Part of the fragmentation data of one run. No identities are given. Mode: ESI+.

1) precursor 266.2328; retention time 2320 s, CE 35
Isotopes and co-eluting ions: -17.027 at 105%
mass/charge, Abundance
138.0837, 2
166.1166, 11
167.0255, 6
174.0978, 6
201.9560, 52
202.7753, 3
222.7467, 2
238.0386, 100
239.1235, 2
249.1420, 36

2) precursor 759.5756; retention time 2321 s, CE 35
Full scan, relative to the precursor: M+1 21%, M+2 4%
mass/charge, Abundance
420.2457, 4
470.2302, 19
478.3976, 40
479.3110, 5
496.3071, 62
502.3262, 100
503.5764, 22
521.3387, 18
545.8770, 11
574.8103, 27
575.5926, 22
576.6069, 8
622.0689, 3
631.3510, 3
702.4044, 7
742.4207, 11
744.7802, 15

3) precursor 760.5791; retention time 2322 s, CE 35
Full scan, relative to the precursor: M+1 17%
mass/charge, Abundance
293.3242, 4
418.9117, 5
478.4387, 14
479.5820, 17
480.4358, 12
492.8425, 5
496.4464, 8
498.2116, 7
502.5559, 10
503.3391, 11
504.5213, 15
506.1819, 6
519.5671, 4
520.4413, 3
547.1827, 16
575.4030, 100
577.7407, 6
598.3056, 5
619.3919, 31
628.7696, 8
634.4962, 5
646.6691, 4
649.1924, 4
699.0881, 5
742.1219, 5
743.4186, 11

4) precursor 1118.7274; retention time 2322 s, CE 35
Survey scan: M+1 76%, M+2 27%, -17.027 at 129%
mass/charge, Abundance
429.4304, 16
664.2487, 48
682.2040, 48
791.5287, 10
794.4775, 22
810.0177, 100
862.0734, 42
1090.2180, 83

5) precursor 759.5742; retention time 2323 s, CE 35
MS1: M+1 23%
mass/charge, Abundance
496.4528, 88
497.1818, 60
502.5143, 100
503.3113, 91
520.2649, 15
574.5700, 12
576.4136, 18
714.4349, 25

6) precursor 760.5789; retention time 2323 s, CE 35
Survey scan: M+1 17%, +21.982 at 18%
mass/charge, Abundance
328.8602, 15
431.3160, 12
478.5459, 8
480.3521, 31
496.4802, 57
498.2793, 12
501.1227, 6
503.2888, 17
504.5951, 42
547.2090, 10
575.4805, 86
577.0419, 9
598.3737, 10
619.2768, 100
632.2708, 9
642.5423, 9
644.2792, 7
665.3071, 12
714.6317, 20
722.0140, 7
724.3228, 11
733.1860, 8
742.2977, 34

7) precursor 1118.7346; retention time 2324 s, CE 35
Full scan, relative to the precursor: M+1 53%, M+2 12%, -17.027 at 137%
mass/charge, Abundance
609.0695, 75
738.4672, 70
750.9725, 44
795.5259, 100
810.5312, 48
890.2894, 50
971.6616, 63
985.4834, 29
1060.9856, 30
1086.8829, 59
1088.2997, 70

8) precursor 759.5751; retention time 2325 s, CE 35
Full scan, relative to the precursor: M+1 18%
mass/charge, Abundance
281.0360, 9
348.8859, 6
393.0744, 16
421.9741, 11
478.1582, 8
479.2855, 7
496.4426, 44
497.4504, 43
502.5536, 100
503.2977, 11
520.3544, 14
573.8898, 22
574.6146, 4
575.6916, 42
576.6837, 10
584.3520, 19
608.2034, 6
618.3482, 22
746.6776, 39

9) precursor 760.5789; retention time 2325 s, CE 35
mass/charge, Abundance
254.2260, 6
281.1202, 17
319.2018, 2
424.9765, 3
426.2064, 35
479.4146, 7
497.5211, 12
502.6899, 17
503.3734, 22
504.4807, 10
521.2842, 3
547.4717, 18
562.1362, 5
574.1925, 34
575.3495, 100
577.2031, 14
588.2407, 11
613.7312, 4
619.3419, 68
634.2729, 4
640.7950, 3
652.1137, 6
662.5293, 6
681.2232, 11
699.2576, 8
723.7274, 6
736.2481, 35
743.6261, 20
745.1157, 19
748.3732, 37

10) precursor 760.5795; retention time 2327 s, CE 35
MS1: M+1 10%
mass/charge, Abundance
327.3896, 24
341.2931, 7
415.0311, 8
421.8828, 20
479.4359, 15
497.0685, 4
498.4231, 14
502.6895, 6
503.4362, 67
504.3242, 38
508.4295, 8
519.2612, 4
521.4453, 4
524.0283, 6
547.1845, 32
563.6104, 4
575.4893, 100
577.1709, 6
601.5986, 3
619.2331, 63
619.9285, 3
660.3980, 4
699.0449, 11
715.2856, 12
742.2299, 82
743.2707, 21

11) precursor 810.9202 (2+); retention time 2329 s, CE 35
mass/charge, Abundance
308.1522, 3
439.2700, 3
456.2001, 2
665.9985, 17
666.9015, 3
671.0906, 2
680.0317, 53
680.9352, 6
722.6398, 16
727.7783, 7
736.5488, 100
737.3657, 11
788.0638, 22
789.0720, 3
792.6336, 2
793.4691, 10
801.4937, 3
994.5184, 5
1065.3990, 7
1066.5492, 4
1164.5408, 17
1165.5872, 9
1166.5255, 3
1221.4558, 7
1222.5404, 6

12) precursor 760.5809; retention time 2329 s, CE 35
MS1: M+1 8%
mass/charge, Abundance
269.1431, 11
271.1711, 5
281.1741, 38
283.2618, 9
342.1064, 25
417.3048, 2
420.9124, 7
478.8315, 16
479.7847, 16
480.4803, 30
496.5901, 17
497.4013, 33
498.3724, 29
502.4926, 9
503.4437, 12
504.4244, 16
508.2117, 3
517.1029, 12
547.3220, 19
551.6417, 17
574.5424, 9
575.5001, 100
577.6294, 8
583.9771, 4
585.3187, 19
588.2457, 5
598.2402, 6
614.6223, 3
619.1834, 67
619.7847, 28
695.1727, 16
699.1972, 17
712.4778, 9
724.2752, 6
728.3393, 7

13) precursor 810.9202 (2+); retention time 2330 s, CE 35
mass/charge, Abundance
308.2725, 3
456.2909, 2
538.2748, 2
626.2713, 2
665.8063, 9
666.5076, 6
680.0840, 56
680.8788, 6
722.7176, 13
728.3018, 2
736.5593, 100
737.3676, 7
788.0567, 16
788.9608, 2
793.1663, 7
793.9094, 4
801.7917, 2
994.2776, 3
995.4240, 2
1065.5006, 7
1066.4050, 3
1164.4554, 15
1165.5249, 10
1166.5977, 2
1221.5490, 7
1222.5787, 4

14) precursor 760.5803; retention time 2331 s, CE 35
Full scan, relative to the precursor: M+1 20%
mass/charge, Abundance
300.1966, 8
309.1649, 34
311.0389, 3
325.0919, 18
430.9938, 14
437.4771, 9
455.3016, 5
479.2354, 39
480.4753, 65
497.4869, 35
498.3746, 38
503.5435, 39
504.1915, 12
519.3876, 6
522.3036, 32
547.1602, 32
573.3546, 9
575.5543, 95
577.1894, 9
595.2133, 9
606.2043, 17
619.6394, 85
659.3019, 5
666.3477, 7
689.8892, 30
699.6295, 9
742.2499, 100
743.4267, 4

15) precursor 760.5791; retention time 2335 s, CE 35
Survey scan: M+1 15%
mass/charge, Abundance
249.1489, 3
319.1617, 3
327.3130, 5
413.0385, 7
430.9496, 7
478.3043, 19
479.1807, 7
480.1682, 14
483.4013, 3
488.2737, 4
496.4144, 28
497.4374, 12
498.4295, 47
503.2235, 57
504.5120, 55
521.8884, 12
528.7792, 8
534.4913, 16
547.4604, 3
562.1722, 3
575.4228, 100
605.0206, 3
619.5713, 91
620.9019, 14
640.4296, 5
685.2173, 9
698.8304, 13
703.4529, 2
743.2789, 3

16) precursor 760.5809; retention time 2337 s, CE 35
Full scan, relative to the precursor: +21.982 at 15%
mass/charge, Abundance
281.8488, 7
283.2128, 6
393.0003, 19
406.3502, 16
444.1656, 10
453.0334, 3
458.8965, 4
464.4462, 29
486.2274, 28
497.3723, 21
498.3235, 24
502.4306, 12
503.4167, 21
504.4208, 22
521.2474, 15
522.2058, 8
547.2817, 27
549.5692, 14
558.6577, 16
562.4713, 17
575.3036, 100
577.2496, 8
596.2375, 10
619.3674, 77
656.3140, 15
662.5927, 3
682.2799, 8
711.9930, 30
724.2111, 13
742.4014, 36
743.3824, 3

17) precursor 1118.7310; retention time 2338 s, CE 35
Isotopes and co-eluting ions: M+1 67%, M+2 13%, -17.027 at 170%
mass/charge, Abundance
525.9381, 58
540.4282, 17
552.4993, 24
662.6400, 45
682.0409, 39
717.3683, 30
792.6264, 46
829.5216, 54
908.6453, 45
956.2267, 76
956.8649, 21
1007.7478, 35
1018.9429, 46
1058.6932, 13
1082.9369, 24
1100.2329, 24
1101.2230, 100

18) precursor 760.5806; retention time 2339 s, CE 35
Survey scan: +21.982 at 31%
mass/charge, Abundance
249.2392, 2
266.0704, 11
281.0516, 7
283.3466, 4
327.7086, 13
330.9677, 4
393.2578, 3
395.2808, 7
415.3435, 22
434.0200, 20
447.3083, 3
459.4432, 6
479.2668, 4
480.4968, 6
496.9866, 11
498.5533, 15
502.3372, 4
503.4559, 47
504.4474, 19
532.1262, 6
533.4708, 31
547.0701, 16
549.5168, 12
575.5861, 100
581.3666, 4
583.3996, 4
601.2899, 6
607.1843, 15
618.0095, 17
619.4647, 59
678.7442, 5
682.5060, 8
696.5032, 5
740.5441, 3
743.2065, 13
751.8938, 21

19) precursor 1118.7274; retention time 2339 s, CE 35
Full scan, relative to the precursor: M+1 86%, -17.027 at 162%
mass/charge, Abundance
429.9784, 10
648.2488, 12
794.3411, 9
805.8044, 15
810.9980, 25
892.3479, 6
947.3285, 100
956.7438, 62
994.2754, 32
1075.6211, 24
1101.2722, 41

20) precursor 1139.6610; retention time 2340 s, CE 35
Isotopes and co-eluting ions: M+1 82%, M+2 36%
mass/charge, Abundance
1010.4858, 4
1053.5461, 3
1081.5085, 100
1082.6239, 4
1111.6396, 3
1121.5776, 39

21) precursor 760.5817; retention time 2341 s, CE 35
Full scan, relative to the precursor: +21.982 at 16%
mass/charge, Abundance
241.2222, 7
268.1495, 10
320.9474, 5
344.1774, 3
418.3951, 2
433.0718, 3
447.0875, 4
455.2978, 9
496.4059, 8
497.9716, 13
502.3497, 29
503.3856, 10
504.2760, 28
508.6685, 18
519.0228, 7
565.2333, 6
575.5020, 100
577.4974, 14
604.4113, 4
619.4101, 26
630.5765, 19
717.6100, 17
742.3189, 4
743.5134, 23

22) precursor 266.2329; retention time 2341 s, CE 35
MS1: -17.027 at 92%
mass/charge, Abundance
138.1684, 3
166.0890, 12
167.1652, 7
174.0674, 8
201.9700, 50
222.2754, 3
223.0719, 2
237.9835, 100
249.1206, 41

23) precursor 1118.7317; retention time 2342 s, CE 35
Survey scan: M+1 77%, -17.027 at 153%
mass/charge, Abundance
478.3937, 22
511.5893, 16
585.3266, 46
647.2322, 33
666.0135, 43
689.9211, 100
823.1627, 57
863.6306, 34
891.6703, 21
1013.3063, 58
1064.3230, 32

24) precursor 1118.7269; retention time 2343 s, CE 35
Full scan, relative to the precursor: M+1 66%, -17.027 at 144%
mass/charge, Abundance
343.3657, 10
357.1833, 29
375.1413, 61
532.3867, 64
548.9120, 10
610.4106, 7
660.2080, 17
794.8007, 13
955.5404, 10
956.6440, 23
982.4055, 12
986.6914, 7
1075.7383, 52
1100.4927, 100

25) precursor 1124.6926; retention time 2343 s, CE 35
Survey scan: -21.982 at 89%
mass/charge, Abundance
994.7378, 2
995.6195, 7
1038.6082, 3
1065.7583, 17
1066.6052, 100
1067.6014, 3
1096.5447, 5
1106.5795, 28

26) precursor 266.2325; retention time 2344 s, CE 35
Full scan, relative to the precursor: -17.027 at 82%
mass/charge, Abundance
137.9958, 6
166.0756, 12
167.0983, 8
173.9604, 5
195.2289, 3
202.0614, 53
223.0655, 3
237.9548, 100
249.2025, 19
250.8808, 3
257.9572, 3

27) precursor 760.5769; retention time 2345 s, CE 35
mass/charge, Abundance
281.2097, 12
296.1732, 7
374.1570, 9
400.2853, 6
423.4631, 8
447.3398, 11
451.4585, 11
478.7927, 23
480.5395, 23
496.2924, 9
497.5294, 27
498.3829, 16
502.0975, 14
503.2582, 72
504.1705, 13
505.1738, 5
509.3738, 14
521.5425, 20
547.3237, 25
575.5267, 100
576.5974, 19
619.2842, 22
647.5846, 6
655.0493, 21
672.4608, 19
699.5228, 20
706.5697, 8
714.0182, 9
717.2490, 8
724.6859, 14
742.5209, 93

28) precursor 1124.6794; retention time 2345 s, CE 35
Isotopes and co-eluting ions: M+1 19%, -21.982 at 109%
mass/charge, Abundance
864.4794, 2
994.5619, 4
995.5923, 6
1037.8418, 2
1038.6373, 3
1065.5659, 50
1066.5793, 100
1067.7095, 3
1096.6108, 4
1105.6458, 10
1106.6345, 23

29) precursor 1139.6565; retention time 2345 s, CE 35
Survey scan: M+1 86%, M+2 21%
mass/charge, Abundance
1010.4432, 4
1053.4747, 3
1081.5751, 100
1082.5193, 3
1111.5686, 3
1121.5652, 38

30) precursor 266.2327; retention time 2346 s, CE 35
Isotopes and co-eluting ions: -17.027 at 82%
mass/charge, Abundance
138.1384, 4
166.0596, 10
167.1278, 5
174.0818, 8
202.0648, 52
203.1177, 3
220.2095, 2
222.2576, 3
223.0694, 2
238.0138, 100
239.0520, 3
249.0483, 56

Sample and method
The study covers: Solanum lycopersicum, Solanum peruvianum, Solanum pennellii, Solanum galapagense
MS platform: LTQ-FT (Thermo Fisher Scientific)
This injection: tissue: fruit; organism: Solanum peruvianum; cultivar: LA3858
Dataset: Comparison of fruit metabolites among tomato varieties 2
